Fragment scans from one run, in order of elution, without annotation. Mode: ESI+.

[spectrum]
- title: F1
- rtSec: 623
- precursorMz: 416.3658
Ion m/z	Int.
107.0503	12
122.0735	29
123.0806	34
135.0813	15
137.0604	12
149.0966	10
150.0680	218
151.0757	999
152.0806	139
153.0830	11
163.0764	16
164.0835	29
165.0888	12
177.0909	57
191.1068	183
192.1104	23
205.1230	26
416.3665	246

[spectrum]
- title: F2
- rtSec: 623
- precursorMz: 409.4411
Ion m/z	Int.
69.0719	35
81.0731	44
83.0878	129
85.1017	73
95.0863	72
97.1016	195
109.1023	35
111.1183	74
121.0648	189
125.1326	31
135.1177	57
147.0793	32
157.1026	40
161.0983	46
173.0981	42
368.3900	999
369.3915	192
370.3986	46

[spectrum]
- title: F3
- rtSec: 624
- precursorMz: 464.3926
Ion m/z	Int.
91.0553	582
95.0863	79
97.1036	60
106.0653	168
107.0849	47
109.1013	99
120.0818	145
131.0866	42
159.1174	88
163.1470	55
166.0788	55
177.1269	200
177.1642	43
181.1012	560
296.2955	79
461.3828	398
462.3850	220
464.3910	999

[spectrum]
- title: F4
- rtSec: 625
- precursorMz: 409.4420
Ion m/z	Int.
69.0720	176
83.0872	351
85.1022	137
95.0857	134
97.1021	575
100.0764	58
109.1008	66
111.1167	145
119.0854	48
121.0666	112
121.1020	79
123.1169	62
125.0979	69
125.1328	49
135.1172	69
368.3896	999
369.3933	184
394.4014	126

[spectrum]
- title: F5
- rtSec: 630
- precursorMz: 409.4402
Ion m/z	Int.
83.0872	291
97.0983	206
156.1400	999
184.1661	213
227.1453	247

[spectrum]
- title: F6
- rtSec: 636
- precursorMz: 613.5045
Ion m/z	Int.
157.1209	19
204.0943	12
233.2286	16
314.2785	12
323.2609	40
335.1480	20
611.4868	42
613.5024	999

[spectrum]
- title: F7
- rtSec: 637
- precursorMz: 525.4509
Ion m/z	Int.
97.1028	20
133.0869	20
238.2513	21
250.2536	312
251.2565	42
264.2710	58
268.2632	68
522.5590	49
523.4338	58
523.5615	24
525.4513	999

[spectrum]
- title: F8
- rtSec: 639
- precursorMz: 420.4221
Ion m/z	Int.
69.0724	53
98.0602	57
121.1022	52
134.9857	54
150.1270	61
152.9955	517
162.9776	273
168.1426	126
180.9887	999
198.9992	171
332.3310	78
333.3363	120
382.4055	135
420.4210	827

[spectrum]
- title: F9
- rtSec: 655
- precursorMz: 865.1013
Ion m/z	Int.
89.0600	29
133.0877	48
157.0868	29
177.1133	29
307.2650	643
308.2682	153
309.2790	999
310.2830	199
351.2958	41
437.2281	29
865.1051	113

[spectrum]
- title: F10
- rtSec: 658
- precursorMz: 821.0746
Ion m/z	Int.
89.0568	52
95.0862	58
133.0873	56
177.1134	47
307.2644	904
308.2686	205
309.2790	999
310.2845	206
311.2861	48
821.0785	70

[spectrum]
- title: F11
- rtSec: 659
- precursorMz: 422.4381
Ion m/z	Int.
85.1055	55
134.9840	96
152.9948	407
162.9783	279
170.1544	230
172.1708	99
180.9893	850
198.1858	64
198.9990	123
200.1997	83
422.4387	999

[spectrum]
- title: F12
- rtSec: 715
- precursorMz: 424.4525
Ion m/z	Int.
152.9959	179
162.9813	60
180.9903	292
424.4515	999

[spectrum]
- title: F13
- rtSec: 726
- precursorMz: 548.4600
Ion m/z	Int.
105.0699	262
132.0929	324
143.0856	203
144.0932	502
145.1013	802
157.1008	493
158.1079	249
161.1311	206
171.1154	295
175.1486	255
183.1168	570
185.1338	214
197.1324	734
198.1373	185
199.1470	277
211.1461	214
253.1940	999
268.2173	370

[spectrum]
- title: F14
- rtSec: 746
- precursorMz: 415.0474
Ion m/z	Int.
105.0336	333
106.0374	38
149.0600	999
150.0648	71
150.9843	111
168.9933	52
195.0110	129
212.9844	154
220.9903	41
230.9921	40
238.9988	204
257.0087	51
265.0158	81
283.0255	218
284.0277	38
331.2161	38
339.2270	31
355.1937	30

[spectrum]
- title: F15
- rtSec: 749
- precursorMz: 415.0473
Ion m/z	Int.
105.0342	336
149.0594	999
150.0603	50
150.9847	146
168.9968	32
176.9975	39
195.0086	48
197.0141	31
212.9827	133
213.9828	33
215.0227	37
238.9974	156
283.0246	238
284.0283	43
339.2200	55
340.2308	33
357.2340	29
415.0453	37

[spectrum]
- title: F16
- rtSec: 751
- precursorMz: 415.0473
Ion m/z	Int.
105.0346	240
149.0596	999
150.0646	61
150.9832	154
168.9956	85
195.0117	111
197.0102	46
212.9834	137
215.0228	47
220.9871	63
230.9956	45
239.0019	239
240.0026	59
257.0114	74
265.0146	68
283.0261	159
339.2236	86
415.0497	68

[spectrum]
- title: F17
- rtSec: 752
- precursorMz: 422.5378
Ion m/z	Int.
98.9774	166
105.0324	223
131.0011	627
149.0132	999
149.0619	335
152.9976	254
162.9808	310
167.0216	243
180.9889	525
239.0010	153
283.0265	151

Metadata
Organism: Homo sapiens
Acquired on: maXis
Preparation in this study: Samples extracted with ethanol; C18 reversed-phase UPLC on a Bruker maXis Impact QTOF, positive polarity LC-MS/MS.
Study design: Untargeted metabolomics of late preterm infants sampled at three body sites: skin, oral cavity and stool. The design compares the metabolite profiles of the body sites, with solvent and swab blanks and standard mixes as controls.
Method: C18 RP-UPLC maXis Impact positive mode
Material: feces
Clinical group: healthy late preterm infant
Tags: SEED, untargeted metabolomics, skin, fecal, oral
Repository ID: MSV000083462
